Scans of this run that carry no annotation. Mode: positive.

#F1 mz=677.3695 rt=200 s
{"ions": [[87.046, 4], [89.061, 5], [133.084, 10], [135.072, 3], [136.076, 6], [221.137, 3], [265.148, 3], [287.157, 4], [338.206, 3], [349.180, 5], [365.134, 3], [376.419, 3], [393.202, 3], [430.121, 3], [437.235, 4], [602.043, 4], [666.378, 7], [666.877, 7], [666.926, 4], [667.881, 3], [674.361, 15], [674.702, 7], [674.855, 30], [675.300, 3], [675.352, 5], [675.400, 5], [675.739, 3], [677.364, 100]]}

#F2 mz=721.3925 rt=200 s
{"ions": [[133.071, 7], [188.985, 6], [277.103, 7], [318.917, 7], [329.993, 11], [369.971, 8], [378.989, 8], [382.858, 6], [387.079, 9], [391.318, 6], [442.439, 6], [470.993, 7], [482.277, 7], [501.552, 12], [545.189, 8], [555.652, 6], [576.225, 9], [582.387, 6], [630.173, 7], [654.899, 6], [696.863, 6], [707.383, 9], [708.359, 6], [710.411, 12], [714.897, 6], [718.393, 19], [718.898, 26], [721.394, 100]]}

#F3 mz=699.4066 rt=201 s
{"ions": [[89.062, 70], [95.050, 21], [129.101, 16], [158.906, 17], [188.099, 15], [221.140, 14], [233.071, 21], [305.155, 16], [327.206, 31], [372.772, 14], [423.702, 17], [488.039, 22], [517.780, 15], [536.163, 15], [540.822, 15], [569.316, 21], [570.318, 14], [595.348, 17], [644.010, 52], [646.644, 15], [688.396, 83], [688.841, 15], [688.890, 16], [689.891, 17], [696.380, 81], [696.892, 100], [697.379, 93], [697.867, 15]]}

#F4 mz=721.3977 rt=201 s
{"ions": [[83.029, 29], [133.086, 74], [196.082, 42], [239.142, 67], [248.919, 29], [259.125, 34], [265.157, 28], [283.164, 34], [334.012, 27], [372.222, 27], [401.496, 37], [425.197, 32], [452.930, 32], [455.399, 37], [466.711, 34], [471.206, 35], [504.387, 38], [529.204, 32], [592.893, 32], [627.746, 27], [648.903, 27], [670.225, 29], [690.354, 38], [711.407, 30], [718.375, 100], [718.871, 41], [718.908, 74], [719.389, 93]]}

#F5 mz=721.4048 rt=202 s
{"ions": [[89.062, 52], [90.066, 18], [133.086, 54], [174.072, 29], [189.040, 18], [316.823, 22], [325.145, 23], [365.151, 19], [387.919, 27], [412.231, 21], [415.252, 35], [431.272, 20], [437.240, 20], [465.401, 19], [499.860, 20], [517.883, 20], [536.831, 20], [557.066, 22], [579.662, 20], [580.344, 25], [622.020, 23], [659.273, 18], [662.289, 22], [688.919, 30], [710.401, 19], [718.101, 23], [718.387, 100], [718.880, 69]]}

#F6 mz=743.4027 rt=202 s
{"ions": [[89.064, 6], [111.044, 6], [189.041, 9], [249.161, 6], [481.273, 5], [491.071, 7], [502.372, 6], [525.294, 6], [533.463, 5], [547.980, 5], [561.445, 5], [580.938, 6], [581.414, 6], [584.108, 5], [599.833, 8], [601.590, 5], [617.104, 8], [622.037, 7], [630.486, 6], [658.033, 6], [663.364, 5], [717.648, 6], [732.422, 10], [740.399, 13], [740.903, 21], [740.998, 5], [741.423, 5], [743.402, 100]]}

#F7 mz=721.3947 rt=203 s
{"ions": [[89.061, 9], [133.088, 4], [157.085, 3], [177.102, 3], [207.052, 2], [346.379, 2], [360.170, 2], [371.235, 2], [372.230, 2], [409.170, 3], [483.268, 2], [529.107, 2], [551.319, 3], [591.373, 2], [593.986, 2], [637.154, 2], [647.049, 2], [699.904, 2], [710.405, 9], [710.907, 10], [711.408, 3], [718.382, 23], [718.699, 2], [718.888, 20], [719.245, 2], [719.396, 13], [719.470, 3], [721.394, 100]]}

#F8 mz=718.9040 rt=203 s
{"ions": [[89.059, 56], [103.079, 25], [133.087, 100], [176.108, 27], [182.072, 25], [207.052, 29], [283.202, 28], [314.816, 25], [375.200, 33], [446.754, 43], [466.103, 27], [480.759, 25], [497.224, 37], [503.821, 27], [521.210, 26], [567.861, 28], [587.800, 33], [605.171, 27], [622.029, 57], [629.220, 26], [662.617, 26], [668.422, 30], [677.371, 53], [680.224, 26], [710.414, 85], [710.909, 72], [711.416, 38], [718.894, 100]]}

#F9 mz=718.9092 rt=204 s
{"ions": [[80.948, 20], [89.064, 60], [120.080, 18], [133.086, 100], [177.111, 50], [218.051, 23], [233.061, 24], [239.151, 22], [258.274, 17], [259.148, 26], [366.177, 18], [375.198, 18], [391.045, 18], [393.216, 19], [412.212, 17], [433.095, 17], [462.549, 23], [507.864, 22], [523.254, 23], [533.111, 20], [544.243, 20], [595.595, 21], [622.037, 23], [636.498, 20], [637.347, 19], [695.704, 24], [707.905, 20], [710.406, 66]]}

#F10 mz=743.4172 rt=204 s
{"ions": [[87.047, 10], [119.052, 6], [127.034, 6], [130.989, 6], [133.090, 11], [177.111, 16], [233.062, 6], [261.155, 6], [320.825, 6], [327.195, 8], [360.722, 8], [367.035, 8], [393.206, 6], [395.218, 6], [523.090, 6], [548.606, 6], [557.427, 6], [612.359, 6], [647.344, 6], [653.206, 6], [680.364, 6], [732.425, 7], [732.932, 11], [740.394, 30], [740.915, 13], [741.431, 9], [741.898, 10], [743.409, 100]]}

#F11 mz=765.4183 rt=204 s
{"ions": [[89.059, 7], [133.088, 8], [330.110, 6], [348.128, 7], [371.894, 6], [378.892, 5], [402.917, 6], [429.734, 6], [461.191, 8], [467.259, 7], [475.576, 6], [528.079, 6], [543.236, 5], [543.830, 7], [653.665, 8], [655.988, 5], [680.906, 6], [687.487, 6], [718.391, 6], [732.424, 5], [741.862, 7], [746.665, 6], [760.999, 6], [762.389, 7], [762.915, 21], [763.444, 16], [763.911, 6], [765.416, 100]]}

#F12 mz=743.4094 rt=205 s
{"ions": [[89.060, 7], [133.086, 15], [337.208, 3], [371.218, 3], [375.211, 3], [402.983, 3], [416.362, 3], [437.955, 4], [454.490, 3], [463.257, 3], [570.577, 3], [571.544, 3], [641.917, 3], [666.357, 3], [669.135, 3], [673.090, 2], [718.398, 3], [721.538, 3], [732.418, 7], [732.908, 9], [733.419, 5], [733.897, 3], [740.395, 33], [740.895, 32], [741.225, 3], [741.341, 3], [741.399, 8], [743.404, 100]]}

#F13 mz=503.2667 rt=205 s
{"ions": [[89.061, 20], [133.086, 32], [133.971, 11], [177.107, 22], [192.031, 13], [259.110, 14], [260.946, 12], [275.946, 14], [277.096, 13], [283.127, 11], [283.174, 11], [287.143, 20], [340.239, 14], [343.170, 11], [345.013, 13], [346.887, 11], [351.290, 13], [359.018, 11], [360.010, 11], [363.880, 12], [394.395, 11], [436.038, 13], [438.232, 11], [444.831, 15], [477.162, 13], [501.260, 62], [501.594, 77], [503.263, 100]]}

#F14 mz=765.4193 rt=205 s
{"ions": [[177.104, 8], [213.103, 8], [251.075, 8], [287.101, 7], [288.131, 9], [312.122, 7], [331.209, 9], [352.926, 9], [385.186, 9], [419.228, 10], [484.170, 9], [518.321, 8], [519.195, 10], [527.114, 7], [527.189, 8], [533.128, 9], [539.868, 9], [566.491, 8], [575.452, 7], [635.461, 9], [655.220, 8], [658.303, 8], [754.958, 9], [759.599, 8], [762.413, 11], [762.912, 22], [763.425, 17], [765.421, 100]]}

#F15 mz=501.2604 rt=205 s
{"ions": [[89.062, 57], [102.056, 19], [118.092, 20], [133.085, 30], [144.067, 18], [152.145, 17], [173.082, 22], [226.091, 18], [231.117, 25], [258.786, 22], [291.002, 20], [317.809, 23], [322.115, 17], [332.835, 24], [342.947, 18], [349.183, 29], [393.211, 18], [424.855, 17], [443.919, 21], [448.199, 19], [448.251, 17], [471.857, 19], [477.133, 21], [496.270, 20], [498.987, 21], [501.262, 100]]}

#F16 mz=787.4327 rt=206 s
{"ions": [[177.111, 8], [204.923, 6], [304.900, 6], [349.180, 9], [349.900, 7], [391.973, 6], [405.453, 7], [427.101, 6], [454.057, 8], [494.483, 6], [542.269, 10], [569.811, 7], [583.382, 11], [621.295, 6], [627.226, 7], [643.959, 8], [657.579, 9], [680.329, 8], [762.403, 7], [771.127, 7], [776.932, 7], [784.323, 8], [784.402, 8], [784.460, 12], [784.922, 14], [785.347, 8], [785.434, 12], [787.435, 100]]}

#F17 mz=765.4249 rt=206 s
{"ions": [[87.047, 9], [124.075, 7], [131.071, 6], [177.099, 10], [193.115, 6], [207.049, 9], [243.129, 6], [251.072, 7], [343.166, 13], [348.286, 7], [349.178, 9], [375.220, 7], [430.954, 6], [439.967, 7], [462.504, 6], [519.192, 9], [519.216, 9], [527.267, 6], [569.318, 13], [675.069, 7], [753.100, 7], [754.420, 8], [754.941, 7], [755.423, 8], [762.405, 25], [762.925, 34], [763.434, 12], [765.422, 100]]}

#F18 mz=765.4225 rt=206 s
{"ions": [[87.045, 4], [89.062, 5], [120.082, 3], [133.085, 4], [177.106, 4], [189.044, 4], [243.122, 7], [305.150, 4], [327.198, 6], [393.201, 4], [415.250, 4], [419.234, 4], [437.245, 4], [441.255, 3], [478.508, 3], [669.382, 3], [694.056, 4], [723.929, 3], [732.403, 6], [740.386, 7], [754.430, 18], [754.924, 6], [755.436, 7], [762.406, 24], [762.927, 25], [763.422, 13], [763.907, 4], [765.421, 100]]}

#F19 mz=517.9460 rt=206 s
{"ions": [[89.053, 8], [107.088, 6], [133.084, 19], [147.042, 9], [160.990, 6], [166.048, 6], [188.099, 8], [189.036, 6], [244.948, 8], [251.076, 18], [274.217, 6], [277.921, 6], [282.038, 7], [304.186, 7], [318.987, 7], [322.995, 7], [323.127, 12], [329.048, 7], [373.354, 6], [393.201, 12], [411.924, 6], [437.244, 7], [493.179, 9], [510.618, 13], [515.796, 6], [515.940, 47], [516.273, 31], [517.944, 100]]}

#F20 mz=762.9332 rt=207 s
{"ions": [[87.046, 32], [125.090, 29], [133.088, 100], [140.069, 41], [155.063, 21], [177.113, 30], [193.058, 25], [264.056, 21], [287.146, 29], [353.115, 21], [406.740, 27], [409.166, 34], [413.487, 21], [418.072, 23], [481.253, 34], [507.144, 22], [555.921, 22], [561.291, 22], [584.359, 23], [598.109, 23], [627.774, 24], [656.840, 25], [676.983, 26], [689.965, 21], [731.037, 23], [744.394, 24], [754.417, 26], [754.885, 31]]}

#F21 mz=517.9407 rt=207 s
{"ions": [[89.061, 27], [102.069, 7], [111.068, 7], [133.085, 13], [137.066, 8], [180.081, 8], [233.069, 12], [243.103, 7], [255.020, 7], [337.660, 7], [349.166, 8], [419.257, 7], [429.789, 8], [437.235, 8], [439.968, 7], [452.009, 9], [454.261, 7], [471.682, 7], [477.254, 7], [487.563, 8], [491.890, 7], [497.017, 7], [508.614, 7], [509.602, 13], [510.609, 9], [515.936, 76], [516.268, 61], [517.943, 100]]}

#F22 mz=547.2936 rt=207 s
{"ions": [[89.062, 17], [149.057, 13], [166.092, 11], [212.013, 17], [221.137, 10], [233.066, 12], [251.082, 17], [313.175, 10], [340.012, 11], [341.087, 11], [350.177, 11], [365.144, 13], [371.212, 10], [383.178, 12], [388.133, 12], [447.212, 10], [475.784, 12], [481.250, 21], [485.197, 13], [507.949, 10], [510.985, 11], [525.283, 17], [526.268, 17], [530.598, 12], [532.621, 12], [545.282, 48], [545.624, 50], [547.301, 100]]}

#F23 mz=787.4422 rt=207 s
{"ions": [[89.061, 72], [133.083, 21], [177.121, 19], [240.134, 20], [251.077, 21], [287.140, 21], [292.860, 19], [301.163, 19], [349.111, 19], [349.183, 36], [390.101, 25], [397.174, 19], [440.822, 18], [443.252, 18], [506.449, 17], [555.295, 20], [584.010, 17], [637.323, 20], [644.055, 20], [645.791, 18], [717.591, 19], [776.434, 36], [776.947, 31], [784.418, 76], [784.866, 36], [784.931, 71], [785.442, 100], [785.621, 19]]}

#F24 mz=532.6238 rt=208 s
{"ions": [[89.061, 13], [133.067, 9], [133.094, 11], [166.084, 8], [177.111, 12], [203.023, 8], [207.051, 20], [233.068, 17], [261.133, 11], [266.858, 8], [273.135, 8], [321.121, 21], [387.219, 11], [427.113, 11], [441.165, 12], [447.911, 12], [477.227, 10], [479.268, 9], [481.269, 11], [486.246, 8], [486.892, 8], [525.171, 9], [525.281, 9], [527.008, 11], [527.314, 9], [530.616, 75], [530.941, 60], [532.616, 100]]}

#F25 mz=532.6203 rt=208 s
{"ions": [[86.097, 15], [89.062, 13], [133.084, 21], [144.080, 8], [166.088, 7], [168.070, 10], [182.056, 7], [221.147, 10], [261.126, 12], [283.176, 9], [310.848, 7], [328.843, 10], [331.178, 8], [393.192, 12], [394.204, 7], [423.516, 7], [459.987, 7], [463.258, 9], [468.995, 7], [481.252, 13], [525.289, 15], [526.292, 8], [530.613, 100], [530.816, 8], [530.945, 57], [532.618, 81]]}

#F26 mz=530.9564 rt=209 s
{"ions": [[87.048, 10], [89.061, 41], [90.065, 22], [120.080, 10], [131.071, 19], [133.084, 19], [177.115, 16], [207.054, 21], [246.082, 10], [257.073, 12], [321.176, 12], [328.882, 13], [343.182, 10], [349.186, 27], [353.210, 11], [375.349, 11], [385.184, 14], [393.212, 22], [415.415, 14], [426.501, 16], [436.081, 11], [437.228, 12], [459.759, 12], [479.053, 12], [525.286, 23], [525.617, 11], [528.226, 10], [530.950, 100]]}

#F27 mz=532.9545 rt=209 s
{"ions": [[89.047, 7], [89.062, 35], [133.086, 49], [177.111, 7], [233.060, 10], [269.092, 10], [277.097, 7], [278.907, 8], [289.098, 10], [295.145, 7], [305.144, 8], [305.171, 9], [341.952, 7], [342.860, 9], [393.209, 15], [393.415, 7], [394.337, 7], [441.893, 11], [464.864, 8], [475.103, 9], [486.832, 7], [488.948, 7], [525.290, 14], [530.611, 92], [530.807, 8], [530.947, 50], [531.282, 31], [532.956, 100]]}

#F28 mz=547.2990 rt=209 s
{"ions": [[89.064, 13], [111.047, 7], [113.962, 7], [115.961, 8], [126.027, 10], [133.086, 13], [139.049, 7], [170.090, 7], [178.111, 9], [189.969, 7], [207.053, 10], [251.083, 19], [311.850, 7], [339.068, 7], [357.094, 10], [371.094, 8], [382.162, 8], [410.859, 14], [437.229, 7], [451.247, 8], [451.951, 8], [481.189, 7], [505.124, 10], [510.202, 7], [538.630, 9], [545.287, 64], [545.620, 23], [547.291, 100]]}

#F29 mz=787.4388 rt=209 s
{"ions": [[89.066, 7], [99.086, 10], [102.068, 7], [133.084, 18], [168.038, 15], [175.086, 8], [189.992, 7], [235.110, 7], [278.926, 9], [315.160, 8], [315.185, 7], [494.143, 8], [579.965, 8], [602.366, 7], [644.011, 13], [677.160, 8], [680.189, 10], [687.382, 7], [698.093, 9], [706.906, 9], [713.462, 8], [756.597, 9], [776.450, 8], [784.415, 17], [784.911, 13], [784.955, 18], [785.428, 13], [787.429, 100]]}

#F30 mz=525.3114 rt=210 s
{"ions": [[87.046, 24], [89.061, 100], [102.067, 9], [133.083, 44], [134.090, 15], [141.058, 8], [146.092, 12], [168.056, 8], [177.110, 58], [195.125, 17], [219.794, 9], [221.136, 14], [232.953, 7], [237.130, 8], [263.149, 8], [269.820, 10], [274.045, 9], [276.156, 23], [283.170, 27], [289.945, 12], [327.199, 23], [330.884, 9], [360.089, 10], [401.138, 13], [431.490, 10], [470.759, 8], [477.568, 9], [511.264, 9]]}

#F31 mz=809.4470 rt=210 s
{"ions": [[89.061, 28], [177.110, 9], [322.121, 6], [398.934, 7], [451.075, 7], [459.200, 5], [470.954, 6], [481.257, 5], [486.267, 7], [515.555, 6], [522.716, 6], [569.310, 6], [587.358, 6], [595.345, 7], [661.153, 8], [668.885, 6], [743.309, 6], [749.332, 6], [754.666, 7], [782.652, 6], [798.463, 12], [799.456, 9], [805.511, 7], [806.330, 8], [806.432, 29], [806.955, 23], [807.435, 12], [809.446, 100]]}

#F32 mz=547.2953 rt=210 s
{"ions": [[133.085, 8], [145.015, 8], [166.086, 6], [177.110, 8], [193.066, 6], [219.163, 8], [221.146, 8], [223.761, 6], [310.666, 6], [331.205, 8], [339.117, 6], [377.413, 9], [396.232, 9], [410.114, 8], [411.029, 7], [416.955, 6], [425.034, 11], [437.228, 13], [481.260, 6], [488.091, 6], [496.703, 7], [525.281, 11], [528.043, 7], [536.606, 6], [540.311, 14], [545.286, 51], [545.619, 32], [547.291, 100]]}

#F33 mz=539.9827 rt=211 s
{"ions": [[87.047, 19], [89.062, 73], [91.051, 10], [113.062, 10], [119.050, 9], [125.060, 8], [133.085, 100], [137.059, 8], [140.116, 10], [155.069, 13], [168.107, 10], [175.094, 21], [177.076, 9], [177.112, 35], [233.067, 10], [239.146, 10], [298.161, 10], [305.171, 9], [319.854, 8], [321.927, 9], [327.133, 9], [329.167, 12], [331.162, 9], [404.746, 8], [437.234, 9], [495.275, 9], [520.224, 11], [537.950, 9]]}

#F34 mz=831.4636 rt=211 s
{"ions": [[89.062, 15], [133.088, 25], [177.106, 8], [233.067, 15], [252.131, 8], [303.172, 10], [370.920, 8], [436.246, 8], [449.082, 10], [542.259, 8], [652.335, 8], [675.225, 10], [691.424, 8], [697.776, 8], [711.502, 9], [726.230, 13], [729.201, 8], [747.044, 12], [787.437, 8], [820.464, 21], [821.499, 11], [828.449, 11], [828.971, 25], [829.031, 23], [829.334, 9], [829.483, 13], [829.892, 9], [831.469, 100]]}

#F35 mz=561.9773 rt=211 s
{"ions": [[89.062, 9], [103.074, 5], [107.068, 5], [133.082, 9], [189.036, 6], [195.020, 6], [205.038, 7], [207.052, 8], [215.029, 6], [217.098, 6], [251.082, 16], [327.170, 6], [335.048, 6], [344.858, 5], [347.117, 6], [349.181, 8], [416.126, 6], [431.903, 6], [437.229, 7], [453.974, 7], [469.218, 6], [508.165, 6], [525.282, 6], [545.298, 7], [550.963, 8], [559.962, 61], [560.302, 24], [561.972, 100]]}

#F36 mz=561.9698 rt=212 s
{"ions": [[89.062, 37], [133.085, 19], [138.081, 8], [177.111, 21], [189.047, 10], [204.215, 8], [221.140, 8], [233.062, 10], [244.935, 7], [247.030, 7], [251.084, 14], [275.151, 8], [292.114, 8], [307.138, 8], [309.151, 8], [345.035, 8], [357.862, 8], [360.039, 12], [366.921, 7], [437.226, 14], [497.240, 9], [539.493, 10], [555.968, 8], [559.912, 10], [559.962, 48], [560.241, 12], [560.302, 63], [561.968, 100]]}

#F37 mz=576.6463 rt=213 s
{"ions": [[89.062, 10], [102.066, 7], [113.044, 5], [133.086, 14], [163.076, 6], [175.103, 5], [177.083, 5], [186.107, 5], [188.106, 5], [189.041, 6], [210.113, 5], [221.103, 5], [233.072, 7], [283.173, 6], [286.974, 6], [393.205, 9], [415.014, 5], [419.218, 5], [428.778, 5], [478.259, 5], [519.276, 6], [539.964, 6], [565.815, 5], [568.473, 5], [569.313, 26], [574.636, 28], [574.963, 37], [576.646, 100]]}

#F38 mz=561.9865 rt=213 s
{"ions": [[81.073, 18], [89.061, 61], [107.075, 18], [133.085, 100], [177.111, 71], [221.111, 17], [235.134, 21], [243.120, 23], [249.119, 18], [261.138, 20], [265.168, 18], [276.897, 19], [277.100, 22], [299.102, 20], [332.028, 18], [350.179, 18], [393.213, 33], [397.394, 18], [417.211, 18], [423.902, 22], [437.231, 29], [442.072, 17], [454.401, 18], [525.289, 30], [559.919, 26], [559.963, 50], [560.301, 35], [560.385, 20]]}

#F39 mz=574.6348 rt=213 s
{"ions": [[89.061, 27], [104.951, 13], [144.081, 16], [161.095, 11], [189.035, 12], [193.031, 11], [194.085, 10], [233.070, 18], [238.110, 13], [272.943, 11], [288.985, 11], [292.183, 16], [312.961, 12], [321.159, 13], [327.674, 10], [342.197, 12], [350.931, 16], [361.165, 13], [378.833, 12], [437.232, 19], [484.810, 14], [509.990, 11], [523.671, 11], [532.489, 10], [536.675, 11], [569.295, 11], [570.663, 10], [574.638, 100]]}

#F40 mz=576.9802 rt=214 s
{"ions": [[89.061, 31], [113.061, 10], [133.072, 16], [137.050, 10], [167.089, 11], [196.125, 11], [215.087, 10], [239.144, 12], [283.182, 11], [394.216, 10], [397.085, 10], [436.032, 17], [444.532, 11], [449.796, 11], [471.873, 12], [481.261, 17], [497.226, 12], [514.190, 12], [538.497, 14], [559.455, 10], [565.286, 10], [566.236, 13], [569.315, 11], [570.659, 11], [574.635, 55], [574.970, 40], [575.311, 17], [576.980, 100]]}

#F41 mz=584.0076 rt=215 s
{"ions": [[87.047, 47], [89.062, 100], [90.069, 18], [113.062, 17], [133.086, 39], [149.038, 11], [195.122, 12], [205.122, 11], [249.157, 12], [260.128, 12], [261.128, 16], [276.151, 12], [277.092, 19], [278.742, 11], [283.168, 13], [294.181, 11], [343.172, 17], [349.180, 14], [365.153, 14], [438.198, 15], [464.209, 12], [472.109, 12], [479.162, 11], [487.935, 13], [569.319, 13], [573.799, 12], [582.346, 14], [584.015, 16]]}

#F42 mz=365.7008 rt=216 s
{"ions": [[117.093, 9], [124.074, 97], [125.083, 26], [166.086, 11], [171.953, 11], [179.066, 9], [219.025, 9], [234.937, 9], [237.968, 9], [240.904, 10], [260.987, 17], [264.134, 11], [271.034, 12], [293.173, 12], [303.960, 12], [311.387, 9], [317.850, 12], [319.152, 11], [321.009, 10], [337.201, 19], [339.222, 13], [344.029, 12], [350.329, 12], [352.974, 9], [353.109, 10], [356.686, 30], [357.199, 25], [365.703, 100]]}

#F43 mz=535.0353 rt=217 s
{"ions": [[142.066, 4], [144.083, 2], [183.949, 7], [188.074, 21], [201.960, 7], [202.962, 3], [259.971, 2], [263.977, 2], [277.978, 3], [278.981, 4], [293.957, 5], [295.950, 3], [301.974, 4], [302.947, 3], [302.985, 52], [303.990, 4], [304.990, 4], [311.963, 3], [319.989, 3], [346.979, 2], [347.966, 7], [348.973, 29], [349.964, 4], [349.982, 5], [350.940, 3], [350.978, 2], [533.038, 3], [535.035, 100]]}

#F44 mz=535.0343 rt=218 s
{"ions": [[142.069, 3], [144.084, 5], [183.951, 6], [188.072, 28], [190.070, 2], [201.963, 5], [209.982, 2], [232.997, 3], [259.972, 2], [267.972, 2], [277.976, 2], [278.985, 7], [293.953, 7], [294.942, 2], [300.969, 2], [301.977, 7], [302.987, 42], [303.988, 9], [311.966, 4], [319.990, 4], [320.992, 3], [347.968, 7], [348.975, 31], [349.980, 7], [350.976, 3], [491.049, 3], [533.038, 6], [535.034, 100]]}

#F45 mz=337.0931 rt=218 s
{"ions": [[124.075, 48], [126.094, 24], [170.949, 28], [193.012, 30], [212.912, 25], [213.917, 23], [217.064, 22], [219.918, 24], [228.129, 36], [243.008, 27], [245.103, 36], [249.049, 23], [267.059, 25], [278.077, 22], [279.193, 28], [282.970, 30], [283.165, 23], [288.099, 26], [288.926, 23], [295.084, 28], [303.088, 23], [315.134, 67], [324.137, 100], [324.348, 23], [325.068, 37], [325.147, 54], [331.228, 33], [332.037, 23]]}

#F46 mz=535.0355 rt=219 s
{"ions": [[142.067, 4], [144.082, 3], [145.086, 3], [183.949, 10], [188.073, 20], [201.960, 8], [233.000, 3], [247.008, 4], [263.970, 3], [277.988, 4], [293.957, 7], [300.974, 3], [300.998, 5], [301.979, 4], [302.986, 50], [303.988, 7], [304.973, 3], [305.980, 3], [311.974, 2], [319.991, 5], [346.967, 4], [347.970, 6], [348.976, 30], [349.978, 7], [350.975, 3], [511.273, 5], [533.043, 5], [535.036, 100]]}

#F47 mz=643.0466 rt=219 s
{"ions": [[89.061, 100], [194.875, 36], [253.037, 36], [277.091, 43], [330.879, 28], [364.856, 30], [415.189, 36], [437.841, 30], [443.214, 43], [455.057, 55], [486.058, 31], [488.150, 35], [505.855, 29], [510.590, 28], [510.697, 29], [523.830, 31], [524.163, 30], [525.286, 48], [573.312, 31], [578.309, 36], [602.044, 31], [603.015, 31], [608.328, 35], [612.354, 44], [622.014, 42], [627.083, 34], [635.181, 28], [637.662, 35]]}

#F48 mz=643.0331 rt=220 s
{"ions": [[85.030, 56], [89.062, 67], [109.064, 60], [124.074, 75], [133.086, 92], [177.103, 63], [195.140, 56], [207.049, 73], [216.024, 62], [221.138, 58], [247.899, 58], [265.138, 54], [266.120, 100], [287.139, 69], [297.314, 60], [337.877, 71], [358.968, 54], [444.240, 63], [485.991, 65], [489.236, 58], [525.055, 63], [525.289, 60], [541.332, 83], [560.873, 63], [573.296, 56], [622.027, 77], [640.987, 75], [641.213, 62]]}

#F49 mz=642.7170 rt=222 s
{"ions": [[80.058, 28], [89.062, 77], [133.087, 100], [144.073, 20], [177.096, 23], [177.115, 37], [221.129, 23], [233.131, 28], [246.918, 23], [247.919, 21], [331.167, 29], [338.898, 22], [352.965, 21], [365.924, 35], [371.230, 26], [404.901, 20], [438.257, 29], [474.142, 22], [484.438, 21], [497.887, 27], [502.235, 25], [529.707, 20], [536.706, 21], [563.361, 21], [602.034, 26], [628.110, 31], [640.844, 22], [641.098, 25]]}

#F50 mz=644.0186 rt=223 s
{"ions": [[89.064, 100], [113.058, 63], [172.955, 37], [231.118, 37], [271.149, 42], [324.128, 35], [327.212, 39], [344.681, 37], [360.214, 39], [371.051, 47], [375.346, 39], [417.791, 35], [448.530, 37], [455.030, 58], [456.094, 40], [501.524, 40], [504.409, 48], [505.020, 35], [523.174, 60], [524.051, 46], [525.019, 42], [529.780, 39], [554.465, 37], [562.739, 37], [580.005, 47], [591.339, 40], [639.518, 45], [640.858, 37]]}

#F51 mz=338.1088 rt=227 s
{"ions": [[124.076, 28], [129.070, 13], [136.041, 25], [172.085, 13], [183.021, 11], [187.081, 11], [187.104, 21], [189.112, 21], [213.056, 17], [221.999, 15], [246.063, 11], [248.046, 12], [261.062, 12], [274.188, 23], [280.002, 16], [291.107, 17], [291.171, 14], [296.950, 16], [299.097, 16], [299.129, 17], [303.988, 17], [311.159, 13], [325.096, 13], [325.125, 29], [331.215, 55], [331.680, 17], [338.104, 100]]}

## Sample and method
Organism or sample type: Homo sapiens
MS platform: impact
Study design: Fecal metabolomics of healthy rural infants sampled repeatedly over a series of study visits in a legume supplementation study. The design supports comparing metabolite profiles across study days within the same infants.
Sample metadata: material: feces; time: day 12; clinical group: healthy; method: C18 reverse phase, ESI positive, Maxis Impact HD; extract: ethanol-water (9:1)
Project: Malawi Legume Study
